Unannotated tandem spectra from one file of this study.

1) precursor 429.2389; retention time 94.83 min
429.2389 Th, 999
